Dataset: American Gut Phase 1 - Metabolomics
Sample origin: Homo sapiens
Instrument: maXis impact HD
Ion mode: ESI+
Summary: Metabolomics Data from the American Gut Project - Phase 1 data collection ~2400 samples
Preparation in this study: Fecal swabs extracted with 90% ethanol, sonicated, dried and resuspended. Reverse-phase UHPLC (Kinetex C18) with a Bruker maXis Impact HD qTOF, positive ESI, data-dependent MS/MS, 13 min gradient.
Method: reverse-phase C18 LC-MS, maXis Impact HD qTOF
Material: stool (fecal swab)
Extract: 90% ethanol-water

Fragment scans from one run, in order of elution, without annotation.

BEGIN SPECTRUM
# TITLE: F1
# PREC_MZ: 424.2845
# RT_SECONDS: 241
# mz|INTENSITY (%)
80.0524|2
117.0920|17
118.0662|2
125.0614|2
136.9443|2
158.1016|3
175.1372|11
176.1308|2
183.1177|3
203.1758|2
213.1505|2
215.1319|2
216.1169|3
221.1210|3
225.1605|2
233.1764|3
241.1203|2
243.1057|3
249.1575|2
252.1864|4
266.1549|2
270.1901|3
277.1617|3
294.2260|2
297.9935|2
299.1285|2
305.1368|4
306.2235|2
349.2442|3
365.1575|7
366.1575|5
366.2812|2
406.2712|9
407.2737|3
416.2473|3
424.2840|100
END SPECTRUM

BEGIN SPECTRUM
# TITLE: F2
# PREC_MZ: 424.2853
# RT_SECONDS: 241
# mz|INTENSITY (%)
80.0539|2
87.0441|4
117.0928|12
132.0698|2
161.1231|2
163.1128|5
168.1054|2
172.9435|2
174.1265|2
175.1294|5
196.1235|2
215.1280|5
224.1436|4
227.1619|2
234.1762|2
252.1839|3
275.0410|2
289.3263|2
291.2022|3
293.1406|2
295.2261|2
296.0990|2
297.1602|2
305.1357|2
309.2239|3
323.1888|2
336.2722|2
365.1546|6
373.2747|2
377.0100|2
377.7511|2
389.2556|2
406.2670|5
407.2780|3
419.4436|4
424.2872|100
END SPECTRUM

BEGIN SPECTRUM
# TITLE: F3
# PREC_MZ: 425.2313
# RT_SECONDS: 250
# mz|INTENSITY (%)
109.1006|5
116.0780|8
118.0655|6
133.0865|15
143.1088|6
144.0801|6
149.1325|6
160.1186|8
190.9717|5
192.1910|7
192.9112|5
193.1202|8
214.1580|5
221.1173|7
225.1307|6
236.0345|5
238.1572|6
240.1753|6
250.0892|6
253.2161|6
271.1460|7
281.1892|6
284.2017|5
308.2076|5
313.1669|9
329.2405|5
338.9729|6
342.8562|5
379.2945|6
382.2578|5
383.1043|8
385.1248|6
388.1797|6
409.3297|6
423.2033|6
425.2287|100
END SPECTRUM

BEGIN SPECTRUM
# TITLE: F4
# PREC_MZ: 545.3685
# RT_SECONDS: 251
# mz|INTENSITY (%)
89.0610|8
97.0591|4
102.0664|4
113.0520|3
115.0851|3
131.1645|5
133.0842|9
144.0736|7
159.1181|5
175.1200|6
177.1227|6
178.1159|4
189.9811|6
190.0655|4
201.1647|4
209.1272|5
211.1455|5
213.1628|6
213.7853|4
232.1313|4
240.1119|4
243.0258|5
278.1653|4
284.1364|4
301.1367|4
309.2455|4
335.7118|3
345.1688|4
412.1684|4
423.2542|4
503.2868|4
507.2790|4
527.2851|3
542.9744|4
543.3112|5
545.3726|100
END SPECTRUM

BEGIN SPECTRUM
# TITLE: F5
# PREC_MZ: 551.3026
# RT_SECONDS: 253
# mz|INTENSITY (%)
133.0874|18
133.1006|20
145.1014|18
151.0043|13
159.1171|16
161.1327|22
165.1629|13
177.1145|15
187.1136|14
187.1495|25
199.1499|18
201.1655|17
203.1821|15
243.1712|18
255.1702|25
256.1783|14
261.1844|24
273.1779|15
341.1436|27
353.1436|33
367.1584|19
407.1783|20
409.3530|14
441.3329|19
453.3347|17
471.3542|21
472.3571|12
505.2983|19
506.2984|13
507.3136|13
529.2194|15
530.2308|13
533.2800|17
549.2990|18
549.3703|16
551.3014|100
END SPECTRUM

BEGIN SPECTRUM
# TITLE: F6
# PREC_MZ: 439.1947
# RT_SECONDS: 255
# mz|INTENSITY (%)
102.0672|6
135.1194|7
149.1355|8
154.1295|7
161.1366|7
178.0598|6
179.1084|6
179.1347|6
183.0914|6
190.0580|6
196.1396|7
199.1330|14
205.0857|6
207.1220|6
217.1924|7
221.1191|6
237.1476|15
243.1668|7
243.2073|6
246.1062|6
249.1157|6
264.1265|6
311.1941|6
317.1411|7
318.0865|6
319.1553|17
351.2083|7
377.1568|9
379.1708|29
385.2383|7
398.9951|7
401.3086|6
419.2407|8
437.1916|9
437.2557|8
439.1895|100
END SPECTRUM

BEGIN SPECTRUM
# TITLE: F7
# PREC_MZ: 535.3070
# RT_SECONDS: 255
# mz|INTENSITY (%)
83.0862|10
127.0902|13
133.0898|10
145.1013|18
149.1371|12
154.1008|11
163.1346|14
175.1484|9
203.1018|11
217.1956|13
221.1523|9
233.1066|10
243.1526|11
265.1630|13
291.1443|9
330.2384|10
342.1041|9
358.1631|9
369.1239|10
371.2157|11
391.2140|10
392.1725|9
416.7457|10
429.1739|9
437.3410|16
440.7492|10
457.3302|10
462.3675|12
464.1745|10
489.1684|10
501.3093|10
529.3170|9
532.2764|10
533.3499|16
533.4147|9
535.3042|100
END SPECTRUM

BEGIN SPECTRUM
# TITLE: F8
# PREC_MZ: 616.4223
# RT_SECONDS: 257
# mz|INTENSITY (%)
89.0573|18
102.0669|11
130.0865|100
133.0851|32
148.0960|40
177.1343|11
185.9522|20
204.9703|17
229.9217|11
239.9527|19
245.9346|35
246.9273|15
248.9760|16
249.9409|13
250.9079|18
269.9370|18
285.9514|26
287.9503|34
288.9377|13
309.9602|16
311.9492|13
329.9621|24
331.9523|43
349.9689|12
351.9643|12
372.2358|12
393.9675|16
413.9720|12
415.9838|15
441.3405|29
455.9903|11
475.9882|18
477.9888|15
499.3091|11
613.2765|14
614.3301|12
END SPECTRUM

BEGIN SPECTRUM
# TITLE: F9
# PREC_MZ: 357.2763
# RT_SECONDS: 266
# mz|INTENSITY (%)
85.0666|8
107.0839|7
119.0853|17
122.1084|8
124.0356|8
131.0897|7
147.1146|21
149.1319|16
161.1334|23
175.1467|8
177.1636|9
189.1254|7
189.1670|15
195.0603|7
195.0862|7
195.1391|11
196.1358|7
201.1671|19
209.1574|8
215.1793|19
230.2328|7
237.1510|8
243.1804|7
249.1853|9
255.2028|7
261.1004|7
275.2121|9
287.2090|10
301.2147|13
302.2256|13
317.3667|8
321.1319|7
339.2654|10
340.2824|7
355.2408|10
357.2809|100
END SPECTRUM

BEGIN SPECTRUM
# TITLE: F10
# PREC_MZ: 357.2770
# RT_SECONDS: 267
# mz|INTENSITY (%)
91.0531|9
93.0714|11
107.0854|8
115.0750|9
117.0688|9
119.0862|20
121.0999|18
131.0829|8
133.0998|25
135.1156|8
145.0293|14
147.1143|9
151.0768|9
159.1253|8
161.1019|11
161.1326|8
169.1291|8
177.0609|12
177.1299|18
179.1454|15
185.0277|9
195.1407|9
207.1690|12
209.0999|7
209.1526|9
211.1457|9
229.1953|18
255.1939|9
277.1471|10
313.2153|8
320.2320|9
339.0084|9
339.2863|8
345.0603|10
355.2640|9
357.2788|100
END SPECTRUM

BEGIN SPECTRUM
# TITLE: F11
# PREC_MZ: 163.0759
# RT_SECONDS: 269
# mz|INTENSITY (%)
103.0537|20
131.0478|17
132.0511|4
138.9875|4
143.0540|7
151.0093|5
163.0740|100
END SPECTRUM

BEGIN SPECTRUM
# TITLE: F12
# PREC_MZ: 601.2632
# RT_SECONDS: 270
# mz|INTENSITY (%)
87.0458|14
113.0931|7
117.0886|7
135.9834|7
142.9419|9
175.1060|7
177.1141|12
183.1369|10
199.1243|10
212.1377|22
221.1403|11
226.1468|9
228.1353|7
235.7968|12
240.2893|8
245.1736|9
246.1219|7
246.9116|7
267.1683|10
271.1102|7
273.1162|10
275.1632|8
289.8374|11
299.1390|100
300.1488|28
301.1619|8
303.1410|20
304.1401|11
349.1466|7
375.7057|9
407.0677|10
425.1642|7
549.2728|8
595.0137|8
599.2826|13
601.2615|7
END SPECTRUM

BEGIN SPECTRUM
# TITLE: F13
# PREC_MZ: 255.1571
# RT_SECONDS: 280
# mz|INTENSITY (%)
86.0955|6
89.0595|4
99.0813|6
105.0701|15
137.0971|7
139.0712|6
153.1618|7
196.1357|5
198.1098|6
219.8757|6
236.2386|7
237.2303|9
241.0991|4
255.1588|100
END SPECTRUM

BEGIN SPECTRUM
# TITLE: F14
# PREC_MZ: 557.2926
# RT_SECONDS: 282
# mz|INTENSITY (%)
117.0903|14
123.0561|6
123.1175|8
131.0688|6
133.0916|16
137.1319|6
139.0040|7
147.0476|8
149.0297|10
155.0992|8
164.0941|9
166.0895|11
187.1068|7
195.0444|7
217.1305|8
239.0258|7
243.0765|10
278.1176|8
323.1855|10
328.1969|8
363.8286|8
391.1328|8
397.2443|7
415.2578|11
458.2446|9
472.2524|7
504.3029|10
514.2325|10
528.3710|7
541.3853|8
541.9882|8
547.6310|9
553.0150|7
555.2541|10
555.3299|9
557.2977|100
END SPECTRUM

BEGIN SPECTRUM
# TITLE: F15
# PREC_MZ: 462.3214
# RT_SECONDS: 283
# mz|INTENSITY (%)
91.0537|15
95.0850|11
107.0834|15
115.0762|9
119.0848|18
120.0876|9
129.0698|14
133.1041|12
143.0896|9
145.1049|31
147.1195|15
149.8991|11
157.1021|36
159.1226|28
161.1252|10
167.1461|9
187.1423|11
203.1445|33
211.1381|11
213.1620|13
223.0746|11
236.1629|12
251.1707|11
253.2012|19
254.2011|11
267.2159|12
271.2098|39
312.2310|41
330.2437|100
331.2438|41
345.1590|15
348.2546|55
349.2648|11
391.1385|9
405.1834|16
462.3161|59
END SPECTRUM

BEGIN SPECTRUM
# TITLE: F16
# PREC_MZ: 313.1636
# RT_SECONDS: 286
# mz|INTENSITY (%)
83.0855|5
91.0529|5
95.0863|11
107.0457|4
117.0681|6
121.1008|5
124.0674|4
129.0728|5
137.0961|4
141.0325|3
144.1033|5
164.0494|6
169.1613|5
171.1391|7
187.1123|5
193.1209|6
193.1606|4
205.0793|4
209.1161|5
245.9413|5
279.1815|9
293.9303|3
295.2227|10
298.1424|4
302.3719|7
308.0826|5
313.1638|100
END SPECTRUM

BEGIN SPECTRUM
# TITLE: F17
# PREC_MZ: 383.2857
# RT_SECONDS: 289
# mz|INTENSITY (%)
127.1188|1
133.0867|2
161.1347|1
171.1385|100
172.1431|8
185.1307|1
239.1451|2
305.2323|1
365.2501|11
366.2567|2
381.1882|3
381.2894|1
END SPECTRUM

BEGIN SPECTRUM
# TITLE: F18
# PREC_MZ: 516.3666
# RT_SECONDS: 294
# mz|INTENSITY (%)
89.0603|5
133.0853|5
171.1383|100
172.1417|11
177.1127|3
303.2191|2
375.1990|2
497.3308|15
498.3356|4
499.3318|1
514.3583|20
516.3639|1
END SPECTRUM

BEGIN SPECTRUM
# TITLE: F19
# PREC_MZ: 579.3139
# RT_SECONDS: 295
# mz|INTENSITY (%)
133.1031|4
141.1621|4
153.0522|8
167.1428|6
171.1388|11
177.1103|6
178.1239|6
178.9619|4
199.1494|6
216.1303|5
228.0811|5
235.1196|6
240.1503|5
251.1154|13
253.1374|4
269.1263|4
281.1813|7
285.2579|5
287.1456|4
305.9941|4
321.2080|4
341.2278|5
343.1317|10
377.2094|4
395.2143|6
401.2877|7
401.3214|8
410.1626|5
447.1994|5
465.1787|4
483.2881|18
521.2270|6
559.2775|8
577.2754|7
577.3416|12
579.3168|100
END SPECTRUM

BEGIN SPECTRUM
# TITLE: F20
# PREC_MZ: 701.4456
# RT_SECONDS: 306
# mz|INTENSITY (%)
119.0864|5
133.1013|3
145.1046|3
147.1147|3
155.0897|3
159.1211|4
163.0773|3
173.1322|4
189.1281|3
195.1382|5
197.1329|3
198.1344|3
199.1114|2
229.1620|3
230.1662|3
241.1621|4
243.1749|4
255.1792|3
307.2419|4
317.2255|4
325.2531|8
329.1767|2
335.2362|18
339.1162|3
353.2472|37
354.2539|12
371.2584|35
372.2611|14
389.2694|100
390.2701|20
406.2982|3
407.2833|4
411.2445|3
581.2712|3
698.3171|5
699.3118|3
END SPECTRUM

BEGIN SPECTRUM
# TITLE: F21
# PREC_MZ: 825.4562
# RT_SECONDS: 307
# mz|INTENSITY (%)
79.0552|3
111.0624|2
119.0853|4
129.0558|2
147.1166|2
163.1115|2
175.1513|2
198.0876|2
201.1629|2
321.0960|2
322.2541|3
337.2268|4
389.2829|3
401.2308|2
409.2175|4
410.3056|12
411.2010|5
411.2289|3
411.3208|4
412.3149|3
415.2139|2
433.2457|4
437.1949|100
438.1414|2
438.1985|20
439.2040|7
444.2031|2
453.1612|2
456.9473|2
493.3231|2
574.3422|2
590.2833|2
642.3896|2
822.4678|3
823.3311|2
823.3982|3
END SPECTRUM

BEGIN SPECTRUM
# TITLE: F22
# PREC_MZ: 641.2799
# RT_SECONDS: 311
# mz|INTENSITY (%)
89.0619|10
95.0870|11
97.0680|6
119.0874|7
133.1019|13
155.1024|7
174.9678|6
177.0532|7
186.1008|7
199.1223|6
199.1471|40
214.1760|7
247.1632|7
259.1711|13
282.1683|6
323.2758|7
331.1927|9
339.2151|12
341.1796|11
375.1703|7
398.6893|7
401.1966|11
461.2132|9
487.2662|6
518.3481|7
519.2075|6
521.2379|9
522.2294|9
559.3477|6
561.3431|7
579.2778|16
581.2546|28
583.3162|9
597.5604|8
639.3041|43
641.2750|100
END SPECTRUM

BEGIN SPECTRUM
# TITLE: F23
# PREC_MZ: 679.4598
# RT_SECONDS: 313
# mz|INTENSITY (%)
117.0688|2
117.0869|2
130.0638|2
149.1330|2
151.0771|2
155.1178|3
157.1028|2
163.1143|2
199.1471|2
217.1038|2
219.0672|2
245.1843|2
279.0663|2
282.2519|2
314.8715|3
321.1378|2
324.2777|2
343.2198|2
357.1454|3
367.2005|2
369.1618|2
379.2424|2
410.2128|2
441.6764|2
447.3014|2
460.2324|3
492.4083|2
497.2752|2
523.4186|2
549.3014|3
557.2971|3
559.2640|2
599.3574|2
608.3030|2
677.3605|3
679.4619|100
END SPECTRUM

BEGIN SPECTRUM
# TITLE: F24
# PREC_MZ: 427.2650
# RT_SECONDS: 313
# mz|INTENSITY (%)
85.1005|4
95.0825|7
99.0418|4
107.0873|4
121.0654|4
124.0149|4
137.1306|4
159.1158|8
161.1303|5
177.0787|5
201.1381|4
216.0599|4
218.1417|5
247.2245|5
250.1864|4
285.2422|100
286.2444|28
287.2520|4
290.1240|5
296.0247|4
300.9896|7
309.2083|5
318.1584|6
323.2589|6
365.2065|5
367.2006|4
382.1796|5
388.1715|5
389.2732|4
405.1591|8
408.2513|13
425.1863|8
425.2335|4
425.2741|6
425.3401|6
427.2664|16
END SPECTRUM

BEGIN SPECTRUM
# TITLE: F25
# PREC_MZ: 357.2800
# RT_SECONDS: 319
# mz|INTENSITY (%)
95.0862|10
105.0708|6
109.0991|8
119.0868|9
121.1046|11
123.1169|17
131.0847|9
145.1060|10
147.1139|11
149.0979|9
163.1497|6
173.1309|7
175.1491|8
177.0973|6
187.1236|7
196.1334|6
201.1673|7
215.1806|13
221.1576|16
229.1918|9
243.1744|6
247.1681|9
248.1790|6
254.1174|6
261.1866|18
263.1942|9
264.2108|6
275.2027|6
280.2220|7
301.2227|11
339.2810|11
340.2360|6
340.2826|6
355.2234|8
355.2629|16
357.2759|100
END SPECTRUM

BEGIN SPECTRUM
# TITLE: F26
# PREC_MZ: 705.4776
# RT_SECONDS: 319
# mz|INTENSITY (%)
89.0617|9
133.0850|14
134.1066|8
147.1168|17
167.1137|9
169.1035|8
199.1209|9
201.1569|10
209.1385|9
221.1470|14
225.1695|19
227.1453|8
227.1709|8
229.1948|16
231.1707|11
247.1703|10
259.1626|9
275.1999|12
283.2238|9
289.1945|9
337.2509|17
343.2329|14
355.2686|42
357.2795|100
358.2830|26
360.2890|8
369.1378|12
371.1610|10
373.2735|62
374.2838|15
393.2947|8
405.1681|9
525.3928|8
650.2403|8
703.3610|8
703.4159|9
END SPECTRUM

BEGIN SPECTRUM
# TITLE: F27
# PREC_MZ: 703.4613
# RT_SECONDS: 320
# mz|INTENSITY (%)
131.0752|7
133.0897|8
135.1163|10
145.1024|9
159.1137|6
163.1124|8
173.1308|9
207.1429|6
211.1469|7
225.1614|13
241.1931|10
243.1777|7
247.1646|8
279.2113|6
281.1955|13
285.1832|11
337.2545|48
338.2638|10
339.2722|6
342.2189|6
355.2647|100
356.2689|38
357.1483|8
357.2781|38
371.1599|8
373.2754|78
374.2753|19
375.2886|9
401.2306|7
403.2297|6
405.1653|6
423.1630|7
461.2523|8
645.3255|6
650.3782|6
700.4836|7
END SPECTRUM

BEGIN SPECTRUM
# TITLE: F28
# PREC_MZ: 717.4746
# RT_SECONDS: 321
# mz|INTENSITY (%)
115.0532|5
119.0834|8
130.0839|5
135.1171|5
145.1025|5
147.1047|7
179.1420|5
185.1263|7
199.1464|7
213.1625|9
222.9707|5
225.1700|5
227.1376|6
233.1557|9
238.9562|6
250.1175|5
264.2086|7
281.1576|5
295.2473|5
337.2547|24
338.2516|7
339.1442|5
343.1943|6
345.2273|5
355.2641|81
356.2696|26
357.2704|5
373.2733|100
374.2786|12
375.2787|6
377.2180|5
383.2023|5
501.1487|5
587.6945|6
655.4266|6
714.3294|5
END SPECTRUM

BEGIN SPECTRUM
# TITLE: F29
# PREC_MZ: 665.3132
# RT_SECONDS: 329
# mz|INTENSITY (%)
88.0774|12
105.0708|10
129.0683|10
131.0890|11
133.0654|10
157.0952|19
165.1452|11
172.0189|16
185.0292|11
185.1362|14
204.0392|12
247.0589|12
251.1179|14
254.1401|15
295.1726|11
297.1636|10
329.1569|14
341.2940|10
350.1819|11
354.2055|12
371.1621|15
425.2316|18
469.2654|11
487.2797|12
545.2762|39
548.2595|14
579.3309|10
605.2928|31
606.3353|13
607.2203|13
607.3120|13
608.3173|11
631.0101|11
634.6903|10
663.4288|14
665.3223|100
END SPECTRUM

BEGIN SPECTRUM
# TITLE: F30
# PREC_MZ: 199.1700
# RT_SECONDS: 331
# mz|INTENSITY (%)
81.0691|4
83.0850|5
85.1000|6
124.1138|4
130.1234|4
199.1713|100
END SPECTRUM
